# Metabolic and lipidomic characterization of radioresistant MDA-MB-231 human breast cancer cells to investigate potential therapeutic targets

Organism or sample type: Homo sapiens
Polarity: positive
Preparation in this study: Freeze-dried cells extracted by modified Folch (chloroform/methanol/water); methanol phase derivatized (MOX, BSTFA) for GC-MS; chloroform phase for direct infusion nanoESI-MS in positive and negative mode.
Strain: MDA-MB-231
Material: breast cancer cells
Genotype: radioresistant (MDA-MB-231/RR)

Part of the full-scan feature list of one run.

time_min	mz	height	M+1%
0.10	817.9	3.3e4	-
0.10	608.7	3.0e4	-
0.10	774.9	2.5e4	-
0.10	822.0	2.2e4	-
0.10	719.8	2.1e4	-
0.10	832.1	1.9e4	-
0.10	677.0	1.9e4	-
0.10	1025.4	1.6e4	-
0.10	705.3	1.6e4	-
0.10	1073.3	1.6e4	-
0.10	672.1	1.6e4	-
0.10	595.2	3.0e4	-
0.10	1035.5	2.9e4	-
0.10	790.2	2.8e4	-
0.10	586.3	2.7e4	-
0.10	1035.6	2.6e4	-
0.10	905.7	2.6e4	41
0.10	796.0	2.4e4	-
0.10	721.4	2.4e4	-
0.10	986.8	2.2e4	-
0.10	836.1	2.2e4	-
0.10	793.4	2.1e4	-
0.10	747.8	2.0e4	-
0.10	593.5	2.0e4	-
0.10	810.3	1.9e4	-
0.10	533.2	1.8e4	-
0.10	677.3	1.7e4	-
0.10	642.1	1.7e4	-
0.10	688.3	1.7e4	-
0.10	1043.8	1.6e4	101
0.10	1052.8	1.6e4	80
0.11	609.2	3.4e4	-
0.11	782.7	2.9e4	-
0.11	796.6	2.7e4	-
0.11	815.4	2.4e4	-
0.11	1038.0	2.4e4	80
0.11	626.0	2.2e4	-
0.11	1039.7	2.1e4	82
0.11	575.5	2.1e4	-
0.11	894.6	2.0e4	-
0.11	826.1	1.9e4	-
0.11	763.1	1.8e4	-
0.11	754.6	1.7e4	-
0.11	838.5	1.7e4	-
0.11	480.6	1.7e4	-
0.11	813.2	1.6e4	-
0.11	680.3	1.6e4	-
0.11	823.1	2.6e4	-
0.11	706.7	2.5e4	56
0.11	794.6	2.3e4	-
0.11	704.3	2.2e4	-
0.11	1065.6	2.0e4	-
0.11	1087.8	1.9e4	-
0.11	1169.3	1.8e4	-
0.11	657.3	1.6e4	-
0.11	734.6	3.5e4	-
0.11	766.4	3.2e4	-
0.11	814.7	2.6e4	-
0.11	1036.3	2.4e4	-
0.11	782.3	2.2e4	-
0.11	792.8	2.1e4	-
0.11	809.4	2.1e4	-
0.11	811.1	1.8e4	-
0.11	606.5	1.8e4	-
0.11	1040.2	1.7e4	-
0.11	780.2	2.2e4	73
0.11	897.9	2.0e4	-
0.11	1033.3	2.0e4	-
0.11	831.1	2.0e4	-
0.11	792.4	1.8e4	-
0.11	676.1	1.6e4	-
0.11	825.7	1.6e4	-
0.11	834.5	2.7e4	69
0.11	718.3	2.2e4	-
0.11	777.0	2.2e4	71
0.11	776.3	2.0e4	-
0.11	806.4	2.0e4	-
0.11	607.0	2.0e4	-
0.11	772.7	1.9e4	-
0.11	685.3	1.9e4	-
0.11	623.1	1.9e4	-
0.11	893.9	1.7e4	-
0.11	1156.8	1.7e4	-
0.11	632.7	1.6e4	-
0.12	836.0	3.0e4	-
0.12	810.6	3.0e4	-
0.12	593.0	2.6e4	-
0.12	763.6	2.5e4	-
0.12	643.0	1.6e4	-
0.12	810.7	2.2e4	-
0.12	642.3	1.8e4	-
0.12	607.0	1.8e4	-
0.12	850.0	1.8e4	-
0.12	702.7	1.7e4	-
0.12	843.5	1.7e4	-
0.12	686.0	2.2e4	-
0.12	590.6	2.2e4	-
0.12	1008.7	2.2e4	-
0.12	1072.7	1.7e4	-
0.12	830.9	1.6e4	-
0.12	789.7	2.6e4	-
0.12	1168.3	2.2e4	80
0.12	625.0	2.2e4	-
0.12	616.3	1.7e4	-
0.12	593.9	2.4e4	-
0.12	822.7	2.3e4	-
0.12	628.0	2.0e4	-
0.13	614.6	2.1e4	-
0.13	687.4	1.8e4	-
0.13	1043.9	1.7e4	-
0.13	1055.1	1.6e4	-
0.13	768.4	3.2e4	-
0.13	610.6	2.8e4	-
0.13	776.3	1.6e4	-
0.13	612.1	2.5e4	-
0.13	591.1	1.8e4	-
0.13	719.7	1.7e4	-
0.13	823.8	1.6e4	-
0.13	609.6	2.8e4	-
0.13	733.1	2.6e4	-
0.13	799.6	2.5e4	-
0.13	831.5	2.2e4	-
0.13	613.2	2.7e4	-
0.13	707.6	2.3e4	-
0.14	563.4	2.9e4	-
0.14	1034.4	2.7e4	-
0.14	985.1	2.1e4	-
0.14	766.4	1.8e4	-
0.14	1069.5	1.7e4	-
0.14	830.7	1.7e4	-
0.14	1014.5	3.4e4	-
0.14	720.7	3.0e4	-
0.14	746.5	2.9e4	-
0.14	1036.6	2.4e4	-
0.14	537.3	2.2e4	-
0.14	1033.3	2.2e4	-
0.14	641.1	2.1e4	-
0.14	1017.4	2.1e4	-
0.14	766.0	1.7e4	-
0.14	733.7	3.5e4	-
0.14	532.4	2.1e4	-
0.14	768.1	2.1e4	-
0.14	564.0	2.1e4	-
0.14	898.0	2.1e4	-
0.14	1057.2	1.9e4	-
0.14	668.2	1.7e4	-
0.14	944.0	1.6e4	-
0.14	622.9	1.6e4	-
0.14	703.5	3.1e4	-
0.14	831.7	2.5e4	-
0.14	1087.6	1.8e4	-
0.14	625.5	1.7e4	-
0.14	565.3	1.7e4	-
0.14	706.8	1.7e4	-
0.14	597.0	1.6e4	-
0.14	800.1	3.5e4	-
0.14	577.6	2.5e4	-
0.14	808.8	2.3e4	-
0.14	686.2	2.3e4	-
0.14	631.0	1.8e4	-
0.14	701.7	1.7e4	-
0.15	895.2	3.2e4	-
0.15	798.5	2.2e4	-
0.15	744.5	2.2e4	-
0.15	796.2	2.0e4	-
0.15	783.8	1.9e4	-
0.15	745.3	1.9e4	-
0.15	795.2	1.6e4	-
0.15	685.0	2.6e4	-
0.15	1040.7	2.4e4	-
0.15	772.7	2.3e4	66
0.15	747.5	2.1e4	-
0.15	676.1	2.0e4	66
0.15	624.6	2.0e4	-
0.15	686.7	1.9e4	-
0.15	842.6	1.9e4	-
0.15	1019.8	1.7e4	-
0.15	632.3	1.6e4	-
0.15	480.6	1.6e4	-
0.15	670.5	1.6e4	-
0.15	759.1	3.1e4	-
0.15	1062.1	2.4e4	-
0.15	806.8	1.7e4	-
0.15	1042.6	1.7e4	-
0.15	1038.5	1.7e4	-
0.15	816.9	3.3e4	-
0.15	532.0	3.2e4	-
0.15	721.6	2.1e4	-
0.15	522.4	2.0e4	-
0.15	1088.4	1.9e4	-
0.15	758.2	3.4e4	-
0.15	832.7	2.6e4	-
0.15	719.5	2.5e4	-
0.15	591.0	1.9e4	-
0.16	762.5	2.9e4	-
0.16	626.0	2.3e4	-
0.16	676.5	2.0e4	-
0.16	640.3	1.8e4	-
0.16	896.7	3.2e4	-
0.16	718.5	3.0e4	72
0.16	816.4	3.0e4	-
0.16	825.3	2.4e4	56
0.16	704.3	2.0e4	-
0.16	752.4	1.9e4	-
0.16	616.7	1.9e4	-
0.16	613.8	1.6e4	-
0.16	1056.7	1.6e4	-
0.16	684.0	2.5e4	-
0.16	576.2	2.3e4	-
0.16	625.2	2.2e4	-
0.16	792.5	1.9e4	73
0.16	1071.4	1.9e4	77
0.16	584.6	1.8e4	-
0.16	910.7	1.8e4	-
0.16	1168.6	1.7e4	-
0.16	833.7	2.0e4	-
0.16	778.3	1.6e4	-
0.16	896.3	3.1e4	-
0.16	578.2	2.9e4	-
0.16	1037.2	2.7e4	-
0.16	626.8	2.2e4	-
0.16	734.1	2.0e4	-
0.16	809.6	1.9e4	-
0.16	685.7	1.9e4	-
0.16	522.0	1.8e4	-
0.16	835.6	1.7e4	-
0.16	763.5	1.6e4	-
0.17	609.3	3.0e4	-
0.17	577.0	2.8e4	-
0.17	687.2	2.7e4	-
0.17	768.4	2.6e4	69
0.17	809.1	2.2e4	-
0.17	504.7	1.8e4	-
0.17	598.6	1.8e4	-
0.17	785.6	3.6e4	-
0.17	508.7	3.0e4	-
0.17	592.9	2.8e4	-
0.17	1032.4	2.0e4	-
0.17	983.5	1.9e4	63
0.17	1008.4	1.8e4	-
0.17	1169.4	1.8e4	-
0.17	791.2	2.2e4	-
0.17	812.7	1.8e4	-
0.17	703.0	1.7e4	-
0.17	702.6	1.7e4	-
0.17	773.1	2.4e4	-
0.17	1043.1	2.0e4	-
0.17	843.1	1.9e4	81
0.17	684.1	2.3e4	-
0.17	579.6	2.0e4	-
0.17	777.1	1.9e4	-
0.17	770.5	1.7e4	-
0.17	807.4	1.6e4	-
0.18	577.0	2.2e4	-
0.18	607.0	1.8e4	-
0.18	1039.9	1.7e4	-
0.18	1009.8	3.4e4	-
0.18	896.7	2.8e4	-
0.18	806.0	2.0e4	-
0.18	1041.6	1.8e4	-
0.18	598.6	1.7e4	-
0.18	611.2	3.3e4	-
0.18	532.4	2.8e4	-
0.18	775.5	2.1e4	-
0.18	670.6	2.1e4	-
0.18	616.8	1.8e4	-
0.18	1046.2	1.7e4	-
0.18	944.3	1.6e4	-
0.18	766.5	1.6e4	-
0.18	758.4	3.6e4	-
0.18	759.2	2.8e4	-
0.18	508.6	2.6e4	48
0.18	834.5	2.5e4	-
0.18	686.1	2.3e4	-
0.18	612.8	2.3e4	-
0.19	746.6	3.6e4	56
0.19	609.3	2.7e4	-
0.19	687.9	2.2e4	-
0.19	624.7	2.0e4	-
0.19	791.1	2.0e4	-
0.19	822.6	1.6e4	-
0.19	784.6	3.3e4	-
0.19	688.0	2.1e4	-
0.19	1070.7	1.8e4	-
0.19	639.3	1.6e4	-
0.19	985.5	3.2e4	-
0.19	596.0	2.0e4	-
0.19	1014.9	2.0e4	-
0.19	1043.0	1.8e4	-
0.19	790.3	2.9e4	-
0.19	1014.4	2.8e4	53
0.19	585.7	2.0e4	-
0.19	622.4	1.8e4	-
0.19	575.3	1.6e4	-
0.20	578.7	3.4e4	-
0.20	532.2	3.3e4	-
0.20	608.8	2.9e4	-
0.20	985.2	2.5e4	-
0.20	595.3	2.5e4	-
0.20	1035.9	2.3e4	-
0.20	1033.1	1.7e4	-
0.20	827.8	2.2e4	-
0.20	823.0	2.2e4	-
0.20	748.1	2.0e4	-
0.20	838.5	1.9e4	-
0.20	721.0	1.9e4	-
0.20	821.5	2.3e4	-
0.20	795.6	1.9e4	-
0.20	793.5	1.7e4	-
0.20	1034.8	2.3e4	-
0.20	612.9	2.2e4	-
0.20	824.3	2.1e4	-
0.20	623.7	1.9e4	-
0.20	575.8	1.8e4	-
0.20	685.2	2.1e4	-
0.20	624.2	2.1e4	-
0.20	1041.8	1.7e4	-
0.21	1008.9	3.0e4	-
0.21	746.5	2.7e4	-
0.21	615.0	2.5e4	-
0.21	703.5	2.4e4	-
0.21	576.9	2.3e4	-
0.21	734.9	2.3e4	-
0.21	986.3	2.2e4	-
0.21	687.2	2.1e4	-
0.21	1169.3	2.1e4	-
0.21	775.1	2.0e4	-
0.21	825.8	1.9e4	-
0.21	744.5	1.7e4	-
0.21	1043.8	2.0e4	-
0.21	599.0	1.7e4	-
0.21	836.6	1.7e4	-
0.21	811.0	1.7e4	-
0.21	850.2	1.6e4	-
0.21	642.9	1.6e4	-
0.21	578.9	2.8e4	-
0.21	579.4	2.4e4	-
0.21	596.2	1.9e4	-
0.21	1044.1	1.7e4	-
0.21	1069.6	1.6e4	-
0.21	985.3	3.5e4	-
0.21	1014.6	3.0e4	45
0.21	759.2	2.9e4	-
0.21	564.2	2.2e4	-
0.21	625.1	2.2e4	-
0.21	835.1	2.2e4	-
0.21	783.5	2.0e4	-
0.21	822.3	2.0e4	-
0.21	986.7	1.9e4	63
0.21	705.3	1.7e4	-
0.21	632.9	1.7e4	-
0.21	800.1	3.4e4	-
0.21	816.9	3.0e4	-
0.21	834.1	2.5e4	-
0.21	584.6	1.9e4	-
0.21	676.0	1.8e4	-
0.22	814.9	2.7e4	-
0.22	810.7	2.7e4	-
0.22	794.2	1.9e4	-
0.22	794.5	1.7e4	-
0.22	1088.5	3.1e4	-
0.22	719.6	2.0e4	-
0.22	692.5	1.8e4	-
0.22	1041.0	1.7e4	-
0.22	718.5	2.1e4	-
0.22	744.4	2.1e4	-
0.22	806.2	2.0e4	-
0.22	642.0	2.0e4	-
0.22	590.8	1.9e4	-
0.22	677.2	1.8e4	-
0.22	782.6	2.9e4	-
0.22	758.1	2.5e4	-
0.22	625.1	2.2e4	-
0.22	614.8	1.9e4	-
0.22	734.6	3.2e4	54
0.22	798.6	2.5e4	-
0.22	768.4	2.4e4	-
0.22	1035.5	2.2e4	-
0.22	613.3	2.1e4	62
0.22	773.2	1.6e4	-
0.23	732.2	2.5e4	-
0.23	626.7	2.2e4	-
0.23	670.9	1.8e4	-
0.23	792.6	1.8e4	-
0.23	617.2	1.7e4	-
0.23	565.1	1.7e4	-
0.23	896.8	3.4e4	68
0.23	576.4	2.6e4	-
0.23	684.1	2.3e4	-
0.23	813.7	1.8e4	-
0.23	733.1	2.6e4	-
0.23	792.3	1.8e4	-
0.23	670.2	1.8e4	-
0.23	1071.8	1.8e4	-
0.23	640.6	1.7e4	-
0.23	810.4	1.7e4	-
0.23	577.0	2.6e4	-
0.23	613.0	2.1e4	-
0.23	1038.7	2.0e4	59
0.23	480.6	2.0e4	-
